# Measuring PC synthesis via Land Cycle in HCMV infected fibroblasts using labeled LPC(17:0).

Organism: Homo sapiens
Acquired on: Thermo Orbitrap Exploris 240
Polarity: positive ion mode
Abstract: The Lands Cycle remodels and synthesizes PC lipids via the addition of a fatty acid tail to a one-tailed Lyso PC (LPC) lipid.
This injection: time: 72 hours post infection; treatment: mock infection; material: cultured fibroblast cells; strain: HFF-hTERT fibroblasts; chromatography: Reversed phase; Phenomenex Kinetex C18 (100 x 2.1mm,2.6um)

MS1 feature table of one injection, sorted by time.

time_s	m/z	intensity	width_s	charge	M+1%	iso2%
283	645.2985	5.1e4	11	-	-	-
284	583.3242	2.6e5	13	1	30	-
284	532.3035	2.4e5	11	1	31	-
284	303.2319	1.9e5	16	1	24	-
284	394.3529	1.4e5	19	-	-	-
284	319.2844	9.6e4	13	-	-	-
284	253.2139	7.4e4	6	-	-	-
284	352.3210	5.7e4	15	-	-	-
284	624.3199	5.6e4	13	-	-	-
284	395.3637	5.2e4	11	-	-	-
285	550.3503	4.9e5	12	1	28	-
285	275.2580	4.7e5	13	-	-	-
285	508.3034	3.8e5	12	1	30	-
285	636.4239	3.3e5	16	1	39	-
285	634.4078	3.1e5	13	1	40	-
285	674.4393	2.3e5	12	-	-	-
285	530.3240	2.2e5	12	1	34	-
285	455.2381	1.5e5	9	-	-	-
285	552.2676	1.3e5	12	-	-	-
285	601.3346	1.2e5	12	-	-	-
285	679.2937	1.1e5	7	1	46	-
285	571.4609	8.2e4	23	-	-	-
285	333.3000	8.0e4	18	-	-	-
285	518.3475	7.7e4	10	-	-	-
285	338.2043	7.3e4	11	-	-	-
285	630.4786	7.0e4	33	-	-	-
285	657.3117	6.5e4	7	-	-	-
285	251.1642	5.3e4	15	-	-	-
285	552.3060	1.2e5	12	1	27	-
285	389.3051	7.7e4	14	-	-	-
285	730.4011	6.9e4	8	-	-	-
286	285.2213	6.0e4	13	-	-	-
287	674.3391	5.4e5	7	1	35	-
287	433.2561	4.2e5	11	1	27	-
288	337.2010	3.0e5	10	-	-	-
288	451.2665	2.9e5	9	1	31	-
288	367.2843	2.0e5	11	1	22	-
288	526.3151	1.5e5	26	-	-	-
288	281.1383	1.3e5	10	-	-	-
288	713.3058	1.0e5	11	1	40	-
288	675.4428	1.0e5	8	-	-	-
288	741.3044	8.9e4	9	-	-	-
288	644.3643	8.5e4	9	1	30	-
288	325.1587	7.6e4	6	-	-	-
288	649.3189	6.6e4	4	-	-	-
288	908.2591	6.0e4	12	-	-	-
288	411.2742	4.6e5	9	1	23	-
288	512.3944	2.0e5	9	1	29	-
288	758.4324	2.0e5	7	1	42	-
288	400.3786	1.8e5	9	1	23	-
288	688.4273	1.7e5	8	1	48	28
288	654.4345	1.4e5	9	1	35	-
288	510.3554	1.2e5	12	-	-	-
288	425.1443	1.1e5	9	-	-	-
288	636.4787	9.7e4	6	2	76	-
288	638.4028	8.4e4	9	-	-	-
288	702.4414	8.3e4	6	-	-	-
288	744.4169	8.0e4	6	-	-	-
288	297.0910	7.7e4	16	-	-	-
288	443.1550	7.6e4	6	-	-	-
288	289.2525	7.0e4	13	-	-	-
288	328.2959	6.7e4	10	-	-	-
288	710.4606	6.0e4	9	-	-	-
288	372.2898	5.8e4	12	-	-	-
288	667.3092	5.8e4	11	-	-	-
289	499.2174	4.1e5	6	1	29	-
289	716.4583	3.5e5	5	1	40	-
289	355.2820	1.7e5	11	1	30	-
289	653.3409	1.5e5	9	-	-	-
289	313.0191	1.4e5	7	-	-	-
289	666.4343	1.3e5	11	1	34	-
289	728.4578	1.2e5	4	1	46	-
289	430.3891	1.1e5	12	-	-	-
289	369.0816	1.1e5	4	-	-	-
289	237.2213	7.8e4	20	-	-	-
289	586.4524	7.4e4	20	-	-	-
289	473.2484	7.2e4	10	-	-	-
289	350.3266	6.0e4	15	-	-	-
290	530.4052	1.3e5	9	1	50	-
290	702.4012	5.5e4	24	-	-	-
290	600.4679	5.3e4	14	-	-	-
290	350.2779	7.0e4	11	-	-	-
290	679.4378	6.3e4	10	-	-	-
290	907.2602	5.3e4	28	-	-	-
292	704.4481	5.6e4	15	-	-	-
292	339.2507	5.4e4	14	-	-	-
292	662.4393	3.8e5	15	1	36	-
292	698.4606	3.2e5	9	1	42	-
292	344.3159	2.2e5	12	1	26	-
292	678.4346	1.6e5	9	-	-	-
292	438.2979	1.1e5	13	1	30	-
292	506.3245	7.9e4	9	-	-	-
292	672.4222	7.7e4	16	-	-	-
292	641.3533	6.7e4	16	-	-	-
292	410.3629	6.1e4	13	-	-	-
292	511.3588	5.3e4	10	-	-	-
293	283.2631	2.2e5	13	-	-	-
293	660.4236	1.1e5	9	1	38	-
293	668.4501	8.8e4	6	1	45	-
293	676.3530	8.2e4	8	1	39	-
293	548.3715	8.1e4	14	-	-	-
293	665.4993	6.7e4	6	2	91	-
293	454.3890	6.6e4	22	-	-	-
293	482.3608	6.2e4	9	-	-	-
293	454.3740	5.1e4	12	-	-	-
293	533.0779	1.7e5	8	1	31	94
293	716.5522	1.1e5	8	-	-	-
293	760.5794	7.8e4	7	-	-	-
293	480.3448	5.3e4	14	-	-	-
293	511.1103	5.2e4	11	-	-	-
294	558.3191	1.0e5	10	1	35	-
294	646.4050	5.5e4	6	-	-	-
294	546.3994	5.4e4	8	-	-	-
295	481.2774	9.3e4	8	-	-	-
295	692.4500	6.6e4	11	-	-	-
295	459.2953	2.4e5	8	1	24	-
295	560.4155	1.3e5	8	-	-	-
295	390.3136	6.7e4	8	-	-	-
296	494.3817	6.9e4	33	-	-	-
297	672.5259	1.2e5	8	1	43	-
297	381.3476	7.2e4	9	-	-	-
297	385.2221	7.0e4	7	-	-	-
297	694.5207	6.2e4	6	-	-	-
297	724.4761	2.7e5	9	1	36	-
297	642.3475	6.9e4	11	-	-	-
297	343.1693	5.5e4	10	-	-	-
298	932.5213	1.4e5	11	-	-	-
298	324.3260	6.7e4	14	-	-	-
299	628.4990	1.3e5	8	-	-	-
299	427.3032	9.9e4	9	-	-	-
300	259.2418	3.7e5	9	1	29	-
300	306.2509	1.7e5	10	-	-	-
300	406.3680	1.0e5	8	-	-	-
300	327.2294	6.8e4	6	-	-	-
301	395.3634	1.9e5	9	-	-	-
301	464.3134	1.2e5	9	-	-	-
301	225.0429	8.2e4	4	-	-	-
301	629.5029	8.0e4	6	-	-	-
301	424.3635	5.7e4	4	-	-	-
301	656.3891	5.5e4	6	-	-	-
302	694.4654	2.8e5	9	1	47	-
302	381.2977	1.4e5	11	-	-	-
302	385.3788	8.3e4	13	-	-	-
302	560.5036	7.5e4	5	-	-	-
302	701.2532	6.7e4	21	-	-	-
302	584.4731	2.2e5	8	-	-	-
302	447.2717	1.5e5	7	-	-	-
302	287.2369	1.3e5	11	-	-	-
302	724.0431	7.8e4	4	-	-	-
302	374.3628	7.1e4	14	-	-	-
303	554.3213	2.4e5	8	1	29	-
303	674.4625	1.7e5	7	1	54	-
303	391.3206	1.2e5	9	-	-	-
303	396.3669	9.4e4	3	-	-	-
303	340.2159	8.9e4	10	-	-	-
303	508.3760	8.0e4	10	-	-	-
303	300.2898	5.8e4	8	-	-	-
304	323.2557	1.6e5	7	-	-	-
304	762.2190	1.5e5	9	-	-	-
304	576.3036	1.2e5	6	-	-	-
304	532.3396	4.1e5	8	1	29	-
304	654.3317	4.0e5	6	1	42	-
304	533.5015	3.1e5	7	-	-	-
304	738.4256	2.0e5	5	1	68	-
304	500.3944	1.6e5	21	1	49	-
304	622.4077	1.5e5	7	1	44	-
304	475.2970	1.2e5	5	-	-	-
304	726.4916	1.1e5	6	-	-	-
304	351.2165	9.8e4	8	-	-	-
304	601.4395	8.9e4	4	-	-	-
304	933.5248	8.4e4	11	-	-	-
304	464.3714	8.0e4	8	-	-	-
304	541.4502	7.5e4	11	-	-	-
304	357.3839	7.4e4	8	-	-	-
304	574.3869	7.3e4	10	-	-	-
304	463.3871	7.0e4	5	-	-	-
304	409.1623	6.5e4	10	-	-	-
304	427.3893	5.6e4	8	-	-	-
305	409.3789	5.6e5	8	1	34	-
305	268.2635	5.3e5	9	-	-	-
305	314.3053	1.6e5	8	-	-	-
305	539.5510	1.0e5	11	-	-	-
305	465.2822	9.1e4	9	-	-	-
305	492.3235	8.8e4	8	-	-	-
305	424.3784	8.6e4	9	-	-	-
305	497.4241	7.2e4	6	-	-	-
305	422.2172	6.5e4	8	-	-	-
305	434.3393	6.3e4	9	-	-	-
305	497.2786	6.3e4	9	-	-	-
305	419.2431	5.6e4	18	-	-	-
305	636.4601	5.3e4	6	-	-	-
305	637.3051	5.5e5	6	1	30	8
305	688.4548	8.1e4	11	-	-	-
305	427.1725	8.0e4	11	-	-	-
305	447.3468	6.8e4	32	-	-	-
305	254.2481	6.1e4	10	-	-	-
305	659.2872	5.4e4	4	-	-	-
306	540.4468	1.7e5	8	-	-	-
306	546.3530	1.4e5	8	-	-	-
306	425.2897	1.1e5	9	-	-	-
